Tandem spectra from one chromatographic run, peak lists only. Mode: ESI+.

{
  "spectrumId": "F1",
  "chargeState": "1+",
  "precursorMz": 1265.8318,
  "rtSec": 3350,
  "mz_values": [309.3157, 311.3059, 358.3725, 369.3544, 592.6273, 640.4775, 649.7664, 772.6489, 834.6273, 905.9586, 939.9041, 941.1240, 1114.8813, 1127.3448, 1194.1156, 1207.0205, 1248.3049, 1249.1997],
  "intensity_values": [100, 3, 4, 3, 3, 4, 4, 3, 4, 5, 6, 4, 4, 3, 8, 4, 15, 11]
}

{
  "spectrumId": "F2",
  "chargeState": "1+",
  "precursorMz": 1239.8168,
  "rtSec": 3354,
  "mz_values": [292.2886, 297.3606, 364.0349, 624.3197, 800.1088, 808.8000, 828.2042, 878.0392, 951.5753, 991.9977, 996.0142, 1055.2166, 1132.3169, 1135.2587, 1208.1664, 1221.4642, 1222.1985, 1222.9584],
  "intensity_values": [24, 19, 23, 35, 40, 30, 20, 47, 22, 21, 18, 19, 14, 40, 53, 18, 100, 31]
}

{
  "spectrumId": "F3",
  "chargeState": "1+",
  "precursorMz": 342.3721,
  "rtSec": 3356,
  "mz_values": [324.4202, 325.4013],
  "intensity_values": [100, 5]
}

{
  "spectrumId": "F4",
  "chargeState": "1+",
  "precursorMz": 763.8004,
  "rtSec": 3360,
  "mz_values": [120.9658, 124.9991, 164.0075, 184.0726, 185.0761, 186.0772, 382.4026, 601.5173],
  "intensity_values": [4, 4, 3, 100, 16, 5, 20, 2]
}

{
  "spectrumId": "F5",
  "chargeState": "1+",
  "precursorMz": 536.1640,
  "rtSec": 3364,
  "mz_values": [147.0653, 149.0445, 167.0551, 221.0837, 223.0631, 225.0423, 239.0943, 281.0506, 299.0611, 326.9649, 341.0171, 344.9756, 355.0688, 359.0279, 415.0357, 503.1064],
  "intensity_values": [3, 51, 15, 11, 11, 4, 7, 64, 100, 5, 9, 22, 3, 17, 50, 4]
}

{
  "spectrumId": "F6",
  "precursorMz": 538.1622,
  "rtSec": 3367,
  "mz_values": [149.0444, 151.0410, 167.0550, 221.0834, 223.0644, 281.0504, 282.0507, 283.0475, 299.0607, 300.0612, 301.0580, 343.0139, 346.9729, 361.0248, 415.0348, 416.0358, 417.0334, 505.1039],
  "intensity_values": [63, 16, 17, 12, 11, 50, 23, 57, 84, 39, 100, 10, 16, 23, 15, 16, 99, 27]
}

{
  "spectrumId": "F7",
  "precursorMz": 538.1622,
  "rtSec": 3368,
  "mz_values": [281.0437, 282.0375, 283.0610, 504.3471, 505.1730, 521.1423, 521.7829],
  "intensity_values": [8, 4, 11, 2, 35, 100, 2]
}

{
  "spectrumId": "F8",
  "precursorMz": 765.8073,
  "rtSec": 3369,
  "mz_values": [120.9658, 164.0076, 184.0726, 382.4027, 383.4081, 384.4108, 602.5215, 624.5042, 667.4661, 722.4799],
  "intensity_values": [3, 9, 100, 8, 12, 7, 3, 23, 7, 5]
}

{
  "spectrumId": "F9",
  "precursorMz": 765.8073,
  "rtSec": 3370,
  "mz_values": [184.0495, 184.9482, 264.3134, 383.4489, 480.5555, 526.4896, 580.5973, 586.6951, 604.7441, 623.6422, 624.6423, 625.6572, 667.6353, 722.6172, 747.8632, 748.7375],
  "intensity_values": [53, 3, 4, 100, 3, 7, 6, 8, 3, 3, 35, 16, 7, 9, 2, 2]
}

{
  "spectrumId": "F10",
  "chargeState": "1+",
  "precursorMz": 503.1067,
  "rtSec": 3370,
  "mz_values": [147.0649, 149.0444, 167.0549, 221.0834, 239.0939, 281.0502, 283.0292, 299.0608, 324.9843, 326.9647, 341.0168, 344.9752, 359.0273, 399.0038, 415.0354],
  "intensity_values": [6, 100, 30, 16, 11, 40, 3, 69, 2, 11, 6, 49, 13, 2, 8]
}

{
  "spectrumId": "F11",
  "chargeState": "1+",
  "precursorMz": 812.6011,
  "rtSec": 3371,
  "mz_values": [184.0500, 185.0306, 186.1019, 207.9870, 605.6584, 627.6479, 628.5524, 714.6792, 725.7482, 753.6318, 769.2230],
  "intensity_values": [100, 29, 10, 9, 11, 100, 3, 4, 10, 18, 2]
}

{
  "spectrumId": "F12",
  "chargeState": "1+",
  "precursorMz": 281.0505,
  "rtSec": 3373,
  "mz_values": [149.1078, 150.0851, 155.0218, 193.1756, 197.0700, 205.0269, 206.1781, 207.2202, 220.8925, 224.2624, 235.2692, 245.2083, 263.3023, 264.1984, 265.1510],
  "intensity_values": [12, 9, 7, 5, 10, 6, 21, 34, 24, 11, 7, 11, 100, 5, 6]
}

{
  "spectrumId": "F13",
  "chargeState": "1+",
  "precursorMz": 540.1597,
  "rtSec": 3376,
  "mz_values": [149.0443, 150.0432, 151.0409, 281.0500, 282.0511, 283.0474, 284.0474, 285.0448, 299.0607, 300.0613, 301.0578, 302.0580, 303.0556, 346.9726, 348.9709, 417.0329, 418.0328, 419.0315],
  "intensity_values": [57, 15, 40, 16, 16, 57, 19, 22, 26, 27, 100, 35, 39, 21, 16, 22, 16, 52]
}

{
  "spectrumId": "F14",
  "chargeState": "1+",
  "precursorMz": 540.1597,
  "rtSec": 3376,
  "mz_values": [281.1381, 282.0980, 283.1177, 284.0738, 285.0943, 506.2969, 507.2133, 521.5967, 523.1647, 523.8392],
  "intensity_values": [2, 2, 8, 3, 5, 3, 33, 3, 100, 4]
}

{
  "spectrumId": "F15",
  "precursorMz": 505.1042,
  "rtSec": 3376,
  "mz_values": [149.0443, 150.0433, 151.0409, 167.0546, 221.0835, 239.0938, 281.0502, 282.0500, 283.0478, 299.0607, 300.0599, 301.0576, 343.0133, 344.9740, 345.9768, 346.9725, 361.0242, 417.0334],
  "intensity_values": [100, 15, 26, 31, 17, 10, 30, 13, 34, 49, 15, 58, 11, 13, 11, 33, 22, 78]
}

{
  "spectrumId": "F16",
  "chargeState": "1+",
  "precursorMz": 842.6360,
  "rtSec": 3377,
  "mz_values": [95.0852, 99.0429, 107.0864, 133.0833, 146.9815, 184.0727, 227.1992, 255.2306, 281.2448, 283.2628, 311.2910, 610.0720, 621.9495, 651.8679, 657.5721, 659.4984, 701.5445, 783.4935],
  "intensity_values": [5, 4, 6, 3, 7, 100, 17, 5, 4, 7, 7, 3, 4, 3, 11, 12, 10, 5]
}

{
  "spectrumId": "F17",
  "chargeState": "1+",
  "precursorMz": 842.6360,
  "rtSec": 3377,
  "mz_values": [184.0467, 227.2112, 255.2036, 283.2144, 311.2866, 575.6964, 576.6816, 586.8290, 655.7519, 656.8973, 657.6750, 658.4858, 659.6626, 701.6216, 783.6414, 784.7638, 810.7755, 824.7714],
  "intensity_values": [3, 4, 3, 4, 2, 3, 3, 3, 6, 21, 93, 3, 3, 100, 20, 6, 8, 14]
}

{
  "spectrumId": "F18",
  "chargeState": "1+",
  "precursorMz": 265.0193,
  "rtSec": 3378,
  "mz_values": [121.1117, 123.1294, 132.0581, 133.1308, 134.1548, 135.1368, 149.1278, 165.1909, 191.2089, 205.1194, 207.1968, 219.2128, 223.2178, 229.2606, 233.2718, 237.1786, 246.2750, 249.9832],
  "intensity_values": [12, 10, 100, 89, 11, 10, 12, 14, 11, 12, 9, 13, 12, 14, 10, 13, 12, 10]
}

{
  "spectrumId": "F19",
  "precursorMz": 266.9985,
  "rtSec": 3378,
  "mz_values": [224.9788],
  "intensity_values": [100]
}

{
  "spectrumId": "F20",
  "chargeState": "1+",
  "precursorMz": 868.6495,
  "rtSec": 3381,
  "mz_values": [262.1714, 307.2519, 309.3059, 439.4489, 612.7863, 613.6570, 627.6057, 682.7291, 683.7257, 684.3605, 727.7272, 808.7365, 809.6511, 810.7711, 819.8252, 849.9077, 850.7329, 851.7781],
  "intensity_values": [3, 100, 3, 2, 5, 14, 14, 3, 24, 3, 13, 10, 8, 16, 3, 3, 13, 11]
}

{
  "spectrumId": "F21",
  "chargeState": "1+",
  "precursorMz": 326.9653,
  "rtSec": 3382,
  "mz_values": [95.0489, 98.9840, 137.0227, 152.0615, 153.0694, 171.0803, 175.0157, 215.0251, 215.0697, 228.0928, 229.1004, 233.0355, 251.0460, 296.9166, 309.0662, 311.9395, 326.9641],
  "intensity_values": [1, 3, 1, 2, 10, 2, 1, 2, 1, 2, 3, 15, 7, 1, 1, 3, 100]
}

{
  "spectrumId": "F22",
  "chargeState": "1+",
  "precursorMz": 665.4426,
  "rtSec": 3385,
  "mz_values": [184.0791, 283.1977, 309.2556, 536.5123, 552.4415, 553.5480, 581.6700, 591.7254, 605.9047, 606.9677, 607.6421, 608.5474, 609.5485, 630.6102, 631.8478, 646.6080, 647.6526, 648.6888],
  "intensity_values": [17, 10, 34, 9, 9, 13, 5, 7, 6, 6, 22, 30, 100, 28, 5, 25, 70, 36]
}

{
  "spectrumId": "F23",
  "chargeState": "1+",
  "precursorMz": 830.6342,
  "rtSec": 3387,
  "mz_values": [124.9998, 146.9811, 162.9544, 184.0725, 246.0877, 247.0918, 248.0938, 341.3060, 487.2235, 625.5168, 647.4980, 771.4889],
  "intensity_values": [2, 55, 3, 65, 19, 8, 2, 2, 2, 20, 100, 17]
}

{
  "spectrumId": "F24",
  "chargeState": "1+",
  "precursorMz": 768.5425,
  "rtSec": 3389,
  "mz_values": [184.0547, 627.0206, 627.6475, 628.3577, 709.6003],
  "intensity_values": [15, 10, 100, 5, 5]
}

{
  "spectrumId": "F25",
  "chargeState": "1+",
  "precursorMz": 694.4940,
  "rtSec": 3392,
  "mz_values": [184.0093, 185.0465, 186.0494, 548.6071, 552.7772, 553.5936, 561.6424, 570.6381, 582.4976, 607.4686, 636.6490, 637.5410, 638.5018, 659.6313, 662.5947, 675.8635, 676.7568, 677.5594],
  "intensity_values": [100, 22, 4, 3, 4, 8, 4, 35, 3, 11, 5, 23, 26, 4, 4, 9, 22, 7]
}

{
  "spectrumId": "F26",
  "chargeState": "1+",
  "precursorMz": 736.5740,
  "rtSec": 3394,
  "mz_values": [124.9994, 184.0727, 185.0762, 186.0769],
  "intensity_values": [2, 100, 25, 11]
}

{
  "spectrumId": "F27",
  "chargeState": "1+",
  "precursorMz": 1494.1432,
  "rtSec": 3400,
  "mz_values": [734.6913, 735.7335, 748.7418, 760.6842, 761.6666, 774.7443, 917.7166, 943.7911, 1435.2950],
  "intensity_values": [92, 5, 12, 100, 5, 15, 6, 7, 5]
}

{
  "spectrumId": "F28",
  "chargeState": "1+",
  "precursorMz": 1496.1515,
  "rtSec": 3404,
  "mz_values": [734.7140, 735.7197, 736.7087, 748.7427, 749.7478, 750.7513, 760.7589, 761.7389, 762.7388, 774.7817, 775.7592, 776.7656, 917.8215, 918.8073, 943.8164, 944.8184, 1436.3655, 1437.4022],
  "intensity_values": [73, 88, 21, 12, 13, 3, 82, 100, 26, 12, 15, 4, 4, 5, 5, 7, 7, 5]
}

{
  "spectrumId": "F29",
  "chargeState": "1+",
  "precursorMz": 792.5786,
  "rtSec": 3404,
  "mz_values": [184.0611, 227.1818, 255.2092, 283.2576, 311.3442, 526.4253, 552.5293, 606.6735, 607.6769, 612.6908, 651.6270, 733.7053],
  "intensity_values": [100, 6, 5, 6, 13, 7, 8, 3, 14, 4, 94, 2]
}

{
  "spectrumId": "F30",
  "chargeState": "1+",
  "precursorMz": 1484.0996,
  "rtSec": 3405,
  "mz_values": [718.8604, 720.8417, 721.7692, 730.7471, 734.8395, 735.7541, 736.6918, 737.7301, 747.8325, 748.7007, 749.7725, 750.7349, 760.7342, 761.7938, 766.8445, 768.6852, 778.8494, 796.7942],
  "intensity_values": [13, 4, 4, 4, 10, 11, 6, 6, 7, 9, 8, 6, 100, 4, 6, 10, 3, 4]
}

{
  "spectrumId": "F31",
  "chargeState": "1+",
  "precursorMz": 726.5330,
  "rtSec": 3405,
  "mz_values": [361.3255, 362.3091, 363.3240, 364.2821, 365.2728, 366.2562, 601.5900, 667.5581, 707.5807, 708.6350],
  "intensity_values": [17, 33, 20, 77, 100, 47, 3, 8, 24, 44]
}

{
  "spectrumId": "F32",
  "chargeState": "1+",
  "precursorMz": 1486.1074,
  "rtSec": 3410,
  "mz_values": [599.7083, 602.6376, 718.7656, 724.7532, 732.8877, 734.6475, 735.8349, 744.7911, 754.9210, 756.7842, 760.7996, 761.8367, 762.8879, 764.8466, 768.0255, 768.7964, 769.7753, 782.8187],
  "intensity_values": [18, 12, 91, 19, 12, 14, 14, 11, 13, 28, 65, 95, 100, 10, 19, 97, 16, 22]
}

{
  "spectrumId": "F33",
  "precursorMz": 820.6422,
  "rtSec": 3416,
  "mz_values": [184.0417, 184.9882, 186.0780, 255.2605, 256.2936, 310.2557, 311.3118, 508.5231, 609.7122, 635.6144, 637.6743, 678.6869, 679.6957, 761.6647, 762.7784, 782.8334, 802.6752, 803.8184],
  "intensity_values": [100, 17, 7, 5, 4, 8, 3, 4, 5, 3, 14, 13, 85, 74, 12, 5, 10, 5]
}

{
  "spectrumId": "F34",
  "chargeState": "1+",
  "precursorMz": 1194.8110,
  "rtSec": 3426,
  "mz_values": [563.3482, 619.3762, 675.5162, 729.3003, 731.5283, 784.2694, 785.3636, 786.1802, 787.5464, 839.9246, 841.3445, 842.2583, 843.6415, 896.2936, 897.4504, 898.3878, 899.6841, 953.4343],
  "intensity_values": [16, 25, 37, 68, 57, 6, 96, 3, 15, 6, 100, 7, 12, 8, 56, 3, 10, 17]
}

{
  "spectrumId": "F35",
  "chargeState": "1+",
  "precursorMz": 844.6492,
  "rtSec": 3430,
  "mz_values": [184.1301, 281.2842, 309.3699, 504.4688, 589.6374, 626.6296, 657.7395, 659.7780, 661.7108, 703.7220, 723.8220, 769.0552, 784.9890, 785.6696, 786.8081, 799.1776, 826.9186, 827.9857],
  "intensity_values": [11, 5, 14, 4, 5, 4, 4, 19, 10, 100, 6, 4, 7, 55, 28, 6, 26, 3]
}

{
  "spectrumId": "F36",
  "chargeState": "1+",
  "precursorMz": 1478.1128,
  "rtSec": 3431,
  "mz_values": [716.7355, 717.7198, 718.6648, 719.7104, 732.6687, 734.6062, 744.7970, 760.6996, 761.7581, 762.7885, 774.8012, 943.7570, 1419.2955],
  "intensity_values": [8, 6, 100, 2, 14, 4, 4, 93, 9, 4, 18, 12, 6]
}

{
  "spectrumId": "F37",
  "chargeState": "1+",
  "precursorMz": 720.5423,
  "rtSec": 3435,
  "mz_values": [184.0428, 185.0150, 577.6301, 578.6472, 579.6168, 580.2810],
  "intensity_values": [53, 10, 10, 28, 100, 4]
}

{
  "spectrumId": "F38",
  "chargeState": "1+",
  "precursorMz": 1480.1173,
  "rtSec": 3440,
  "mz_values": [577.6509, 718.6780, 719.7271, 720.7183, 730.9131, 734.7837, 745.6369, 746.6976, 760.8055, 761.7096, 762.7104, 774.9344, 775.8408, 786.7849, 944.0629, 944.9019, 1420.7323, 1421.4783],
  "intensity_values": [23, 67, 65, 62, 4, 25, 5, 11, 95, 100, 71, 20, 11, 10, 9, 7, 9, 8]
}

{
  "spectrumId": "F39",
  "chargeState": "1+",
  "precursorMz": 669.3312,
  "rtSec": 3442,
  "mz_values": [277.2569, 295.2524, 339.9795, 650.2098, 650.9938, 652.2723],
  "intensity_values": [9, 84, 26, 3, 12, 100]
}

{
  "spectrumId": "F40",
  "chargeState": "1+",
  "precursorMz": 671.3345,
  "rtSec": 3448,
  "mz_values": [277.3232, 295.2814, 296.3087, 297.3611, 340.0072, 341.0990, 342.0394, 651.8660, 652.7404, 653.7330, 654.4294],
  "intensity_values": [6, 49, 17, 23, 8, 6, 15, 3, 6, 40, 100]
}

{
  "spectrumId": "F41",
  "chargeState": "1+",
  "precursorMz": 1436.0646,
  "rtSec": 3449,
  "mz_values": [157.0186, 184.0728, 327.7493, 363.9938, 577.5167, 637.3729, 652.3380, 674.4930, 677.8115, 678.8559, 740.3739, 790.1065, 1159.6191, 1185.2317, 1220.8075, 1269.7371, 1310.0107, 1417.0396],
  "intensity_values": [5, 18, 5, 6, 100, 5, 5, 6, 6, 5, 5, 6, 8, 5, 6, 11, 5, 5]
}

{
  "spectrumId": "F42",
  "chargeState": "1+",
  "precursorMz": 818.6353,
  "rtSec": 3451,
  "mz_values": [184.0423, 184.9217, 255.3172, 283.3186, 552.6049, 562.5537, 563.6711, 632.7258, 633.7046, 677.6410, 678.2441, 759.6086, 760.7197, 775.6592, 800.8569],
  "intensity_values": [69, 4, 6, 2, 4, 3, 7, 4, 45, 100, 5, 29, 84, 8, 12]
}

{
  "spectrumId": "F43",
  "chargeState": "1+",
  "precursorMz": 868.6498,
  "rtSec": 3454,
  "mz_values": [246.0721, 309.2629, 479.4894, 482.4769, 504.4530, 586.4788, 612.8940, 613.7163, 683.7593, 685.6855, 727.6669, 808.7725, 809.7887, 810.7894, 836.7540, 850.3270, 851.0438, 851.9830],
  "intensity_values": [7, 11, 7, 9, 14, 5, 7, 25, 100, 6, 15, 7, 8, 23, 7, 6, 30, 8]
}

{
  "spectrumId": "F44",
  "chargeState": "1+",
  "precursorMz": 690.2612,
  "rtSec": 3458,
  "mz_values": [95.0853, 97.1008, 109.1009, 184.0726, 227.1996, 308.2931, 309.2976, 325.2722, 326.2763, 327.2788, 339.2872, 340.2913, 341.2944, 381.3819, 382.3852, 444.2363, 549.5361, 578.3441],
  "intensity_values": [2, 2, 2, 100, 3, 8, 6, 9, 13, 6, 5, 12, 10, 3, 3, 2, 3, 3]
}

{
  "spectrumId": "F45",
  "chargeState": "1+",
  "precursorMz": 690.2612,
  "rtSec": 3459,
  "mz_values": [184.0469, 325.3731, 326.3294, 339.2923, 340.3120, 350.2636, 351.2734, 352.2968, 364.2840, 365.2981, 378.2998, 379.3185, 381.3881, 549.5754, 633.4655, 634.5767, 671.6635, 672.6843],
  "intensity_values": [26, 16, 17, 21, 21, 100, 87, 11, 92, 92, 12, 14, 17, 54, 32, 18, 86, 29]
}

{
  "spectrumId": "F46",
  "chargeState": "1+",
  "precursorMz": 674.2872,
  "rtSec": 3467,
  "mz_values": [311.3583, 336.3030, 364.2836, 542.6564, 556.7000, 613.6526, 614.6094, 615.7608, 616.7310, 617.5969, 627.5985, 638.7828, 639.6024, 641.3806, 645.7383, 655.7010, 656.7748, 657.6444],
  "intensity_values": [6, 8, 38, 4, 4, 6, 6, 5, 6, 6, 4, 10, 4, 6, 4, 54, 100, 22]
}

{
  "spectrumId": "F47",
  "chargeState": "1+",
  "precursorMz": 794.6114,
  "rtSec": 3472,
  "mz_values": [184.0496, 264.2819, 614.7343, 632.7604, 652.8430, 653.6699],
  "intensity_values": [25, 5, 11, 3, 5, 100]
}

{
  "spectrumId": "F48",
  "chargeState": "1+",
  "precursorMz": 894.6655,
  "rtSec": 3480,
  "mz_values": [110.9110, 135.8558, 148.1102, 181.9856, 183.8860, 184.0726, 185.0765, 240.1817, 274.0857, 294.0238, 569.5434, 573.9805, 610.1675, 651.4535, 711.4280, 794.0579, 796.3399],
  "intensity_values": [3, 4, 4, 4, 4, 100, 13, 4, 4, 4, 5, 3, 4, 5, 12, 4, 4]
}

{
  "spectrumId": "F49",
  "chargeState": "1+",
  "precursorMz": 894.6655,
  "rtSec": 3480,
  "mz_values": [605.7672, 637.7005, 638.8416, 639.6741, 649.8524, 709.7365, 711.5980, 753.7727, 761.8079, 762.7933, 763.7670, 773.7161, 777.8226, 834.9943, 836.7946, 858.9132, 876.7301, 877.9203],
  "intensity_values": [7, 11, 11, 46, 10, 39, 14, 33, 8, 44, 100, 8, 11, 6, 45, 13, 44, 13]
}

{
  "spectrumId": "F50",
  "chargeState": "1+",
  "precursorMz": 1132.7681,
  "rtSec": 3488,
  "mz_values": [309.3224, 345.1821, 459.4485, 573.2728, 646.8635, 711.6285, 734.6855, 778.7053, 905.9713, 1040.7911, 1042.9508, 1046.5739, 1073.1809, 1075.0593, 1079.8641, 1103.8901, 1115.1091, 1115.9470],
  "intensity_values": [100, 19, 21, 17, 19, 20, 18, 24, 19, 17, 30, 17, 95, 30, 20, 20, 56, 23]
}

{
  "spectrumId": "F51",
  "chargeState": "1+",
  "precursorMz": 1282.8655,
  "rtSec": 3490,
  "mz_values": [489.5926, 523.5278, 610.2021, 656.0046, 682.5149, 931.8130, 984.0906, 992.1110, 998.7456, 1028.7155, 1078.8953, 1136.2896, 1171.0808, 1237.3362, 1239.4912, 1247.2985, 1251.0541, 1265.2067],
  "intensity_values": [19, 22, 14, 22, 13, 18, 19, 62, 22, 13, 17, 16, 21, 13, 20, 29, 15, 100]
}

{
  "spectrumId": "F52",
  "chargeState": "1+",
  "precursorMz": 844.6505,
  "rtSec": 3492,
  "mz_values": [184.1804, 543.7681, 589.0139, 589.7996, 657.7783, 658.6069, 659.8331, 685.8174, 703.7526, 733.9310, 739.5684, 785.5760, 786.7506, 787.6301, 798.6337, 809.8191, 826.9181, 827.8447],
  "intensity_values": [10, 3, 6, 5, 6, 3, 82, 3, 44, 3, 3, 9, 100, 7, 3, 5, 15, 5]
}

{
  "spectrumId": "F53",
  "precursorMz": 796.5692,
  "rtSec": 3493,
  "mz_values": [184.0448, 264.2877, 265.2906, 613.6460, 615.7729, 616.7499, 633.7872, 653.7511, 654.7385, 655.6743, 656.3635, 737.6310],
  "intensity_values": [13, 3, 2, 4, 8, 5, 2, 8, 13, 100, 4, 21]
}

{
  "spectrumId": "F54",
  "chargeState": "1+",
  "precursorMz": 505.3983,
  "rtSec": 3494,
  "mz_values": [123.1040, 266.2835, 277.2533, 281.2374, 283.0424, 323.3724, 361.4259, 375.4379, 379.4417, 393.2806, 421.4931, 445.4961, 446.3142, 447.5443, 459.6850, 473.6727, 487.5318, 488.5881],
  "intensity_values": [4, 5, 5, 9, 4, 4, 4, 5, 5, 21, 6, 5, 4, 7, 5, 4, 100, 6]
}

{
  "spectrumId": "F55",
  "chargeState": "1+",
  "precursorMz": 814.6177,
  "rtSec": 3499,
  "mz_values": [184.0533, 185.0367, 186.0720, 629.6365, 673.6389, 755.6257, 771.6302, 796.8513],
  "intensity_values": [100, 26, 11, 14, 6, 14, 7, 5]
}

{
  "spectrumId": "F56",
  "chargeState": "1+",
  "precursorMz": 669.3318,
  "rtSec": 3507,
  "mz_values": [277.2569, 283.3033, 295.2702, 296.1694, 339.9760, 482.5910, 552.7739, 611.9297, 613.4375, 649.9873, 650.8154, 652.2232, 652.9828],
  "intensity_values": [7, 2, 65, 2, 22, 3, 3, 2, 8, 2, 23, 100, 2]
}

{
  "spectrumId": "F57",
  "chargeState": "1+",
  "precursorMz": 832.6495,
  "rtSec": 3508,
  "mz_values": [95.0852, 124.9993, 146.9812, 184.0725, 341.3036, 489.2344, 627.5323, 649.5123],
  "intensity_values": [3, 6, 46, 100, 6, 3, 4, 17]
}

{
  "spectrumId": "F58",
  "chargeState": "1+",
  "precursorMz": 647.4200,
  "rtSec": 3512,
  "mz_values": [479.2328, 535.2946, 591.3581, 647.4207],
  "intensity_values": [11, 54, 100, 88]
}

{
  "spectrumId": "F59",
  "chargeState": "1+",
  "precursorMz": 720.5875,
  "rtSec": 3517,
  "mz_values": [184.0371, 184.9665, 478.3781, 479.4175, 578.6551, 579.6476, 702.7391],
  "intensity_values": [100, 12, 2, 2, 2, 11, 2]
}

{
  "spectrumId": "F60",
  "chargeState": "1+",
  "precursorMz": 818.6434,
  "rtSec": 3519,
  "mz_values": [184.0208, 508.6146, 550.3770, 633.6827, 677.6519, 759.6277, 760.8148, 775.7122, 800.7510, 801.7334],
  "intensity_values": [100, 4, 15, 67, 13, 20, 2, 6, 7, 2]
}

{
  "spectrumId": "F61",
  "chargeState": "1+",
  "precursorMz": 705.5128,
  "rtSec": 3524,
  "mz_values": [95.0854, 124.9996, 184.0725, 185.0760, 186.0766, 314.2755, 315.2794, 339.2877, 340.2915, 341.2944, 342.2968, 366.2665, 535.3326, 591.3949],
  "intensity_values": [2, 2, 100, 9, 2, 3, 3, 6, 19, 18, 9, 2, 4, 4]
}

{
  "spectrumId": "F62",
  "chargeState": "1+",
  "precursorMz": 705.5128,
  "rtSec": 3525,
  "mz_values": [184.0493, 339.4066, 340.3573, 341.3445, 342.3820, 364.3250, 365.3453, 366.3262, 367.3060, 390.2831, 391.3633, 392.3493, 393.3755, 563.6801, 564.6322, 647.7383, 686.7590, 687.7211],
  "intensity_values": [38, 13, 25, 20, 6, 59, 100, 92, 23, 10, 17, 18, 7, 10, 17, 12, 41, 45]
}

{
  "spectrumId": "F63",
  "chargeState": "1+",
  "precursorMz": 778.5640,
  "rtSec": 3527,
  "mz_values": [184.0942, 185.0891, 186.1029, 385.3826, 386.3788, 387.3937, 389.4272, 390.3577, 391.1597, 392.3816, 393.3774, 394.3598, 395.1147, 637.7083, 759.7312, 760.7103],
  "intensity_values": [11, 4, 4, 17, 35, 21, 23, 61, 4, 68, 100, 46, 3, 7, 11, 53]
}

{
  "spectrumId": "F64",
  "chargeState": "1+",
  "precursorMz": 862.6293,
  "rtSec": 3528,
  "mz_values": [183.9774, 605.7006, 606.6547, 607.6214, 677.6564, 679.6407, 745.7921, 802.7295, 803.6947, 844.7755, 845.8444],
  "intensity_values": [100, 5, 12, 24, 5, 2, 5, 2, 8, 6, 2]
}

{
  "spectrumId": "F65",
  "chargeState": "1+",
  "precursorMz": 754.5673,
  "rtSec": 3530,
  "mz_values": [267.3080, 364.2985, 365.3095, 366.2859, 366.8987, 389.3340, 390.3557, 391.3628, 392.3160, 393.3297, 613.6398, 614.3950, 695.6045, 711.6145, 735.7271, 736.7003],
  "intensity_values": [2, 71, 100, 47, 2, 20, 41, 33, 4, 3, 74, 2, 13, 35, 3, 40]
}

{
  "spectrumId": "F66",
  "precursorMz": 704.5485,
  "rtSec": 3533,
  "mz_values": [184.0421, 314.3221, 339.3226, 340.3255, 341.3195, 364.2798, 365.2777, 366.2741, 390.3035, 391.2855, 392.3077, 563.6121, 685.7977, 686.6625],
  "intensity_values": [6, 3, 16, 28, 18, 70, 100, 57, 8, 13, 9, 22, 6, 36]
}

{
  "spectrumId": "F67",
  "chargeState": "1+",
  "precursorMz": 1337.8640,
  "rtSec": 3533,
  "mz_values": [582.6608, 772.9049, 786.9045, 788.1932, 809.7712, 971.7803, 983.0740, 1011.6265, 1117.0657, 1135.1296, 1175.9160, 1243.2999, 1278.4539, 1279.1489, 1280.7240, 1302.9994, 1320.2684, 1321.1525],
  "intensity_values": [17, 21, 71, 51, 29, 16, 16, 15, 18, 54, 16, 15, 15, 35, 20, 14, 100, 27]
}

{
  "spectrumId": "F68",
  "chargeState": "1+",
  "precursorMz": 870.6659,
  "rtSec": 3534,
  "mz_values": [95.0855, 109.1006, 121.1009, 146.9810, 184.0724, 246.0878, 307.2619, 309.2773, 311.2925, 329.1189, 339.1976, 379.8946, 428.0832, 484.3517, 502.4942, 628.2303, 687.5264, 729.5914],
  "intensity_values": [8, 4, 5, 5, 100, 11, 63, 99, 8, 3, 3, 3, 3, 3, 3, 3, 12, 4]
}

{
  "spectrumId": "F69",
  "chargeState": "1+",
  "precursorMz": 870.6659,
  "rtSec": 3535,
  "mz_values": [184.1658, 246.1205, 307.2668, 309.3384, 615.7233, 683.7980, 685.7670, 729.7158, 783.8438, 807.8330, 810.7816, 811.6985, 812.7330, 834.9543, 838.8331, 852.8280, 853.7122, 855.1255],
  "intensity_values": [8, 6, 30, 56, 9, 6, 100, 72, 7, 5, 12, 39, 33, 9, 8, 57, 21, 7]
}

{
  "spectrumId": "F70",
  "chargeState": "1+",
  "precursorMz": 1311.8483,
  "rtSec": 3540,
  "mz_values": [483.4368, 496.4451, 567.7542, 693.5782, 744.7787, 746.8123, 774.7015, 859.8657, 964.7008, 1057.8668, 1083.0608, 1095.8800, 1123.9613, 1152.3882, 1212.2844, 1251.4100, 1279.8060, 1294.1556],
  "intensity_values": [8, 6, 8, 7, 100, 29, 8, 7, 7, 6, 13, 8, 10, 10, 6, 7, 8, 18]
}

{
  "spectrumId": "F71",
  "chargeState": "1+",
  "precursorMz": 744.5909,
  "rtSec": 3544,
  "mz_values": [184.1143, 480.4657, 504.4786, 603.6550, 604.2828],
  "intensity_values": [100, 2, 12, 96, 4]
}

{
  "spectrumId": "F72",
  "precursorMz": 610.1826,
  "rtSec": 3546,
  "mz_values": [149.0446, 167.0552, 221.0838, 239.0943, 266.9985, 281.0508, 283.2628, 285.0092, 299.0613, 344.9760, 355.0692, 356.0699, 373.0800, 400.9841, 415.0358, 418.9946, 489.0548],
  "intensity_values": [13, 4, 24, 15, 2, 11, 7, 17, 19, 3, 100, 9, 2, 10, 12, 6, 4]
}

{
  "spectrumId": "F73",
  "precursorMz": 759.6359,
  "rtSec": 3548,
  "mz_values": [184.0413, 184.8778, 294.3196, 295.2804, 617.6580, 618.6780, 741.7694],
  "intensity_values": [100, 5, 2, 3, 2, 34, 20]
}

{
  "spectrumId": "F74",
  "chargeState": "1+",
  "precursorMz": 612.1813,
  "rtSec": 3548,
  "mz_values": [149.0444, 221.0835, 222.0839, 223.0798, 239.0939, 281.0504, 285.0088, 286.0090, 287.0057, 299.0609, 300.0614, 301.0581, 355.0687, 356.0694, 357.0664, 402.9809, 417.0333, 420.9913],
  "intensity_values": [30, 33, 10, 12, 22, 13, 32, 14, 26, 22, 10, 16, 66, 41, 100, 15, 12, 10]
}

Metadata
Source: Homo sapiens
Acquired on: LTQ Orbitrap Velos
Study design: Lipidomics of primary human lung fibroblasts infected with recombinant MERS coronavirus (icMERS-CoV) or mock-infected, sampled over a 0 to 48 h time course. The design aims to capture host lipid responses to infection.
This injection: treatment: mock infection (control); material: primary lung fibroblasts; method: lipidomics LC-MS/MS, HSST3 column, positive mode; time: 0 h
Project: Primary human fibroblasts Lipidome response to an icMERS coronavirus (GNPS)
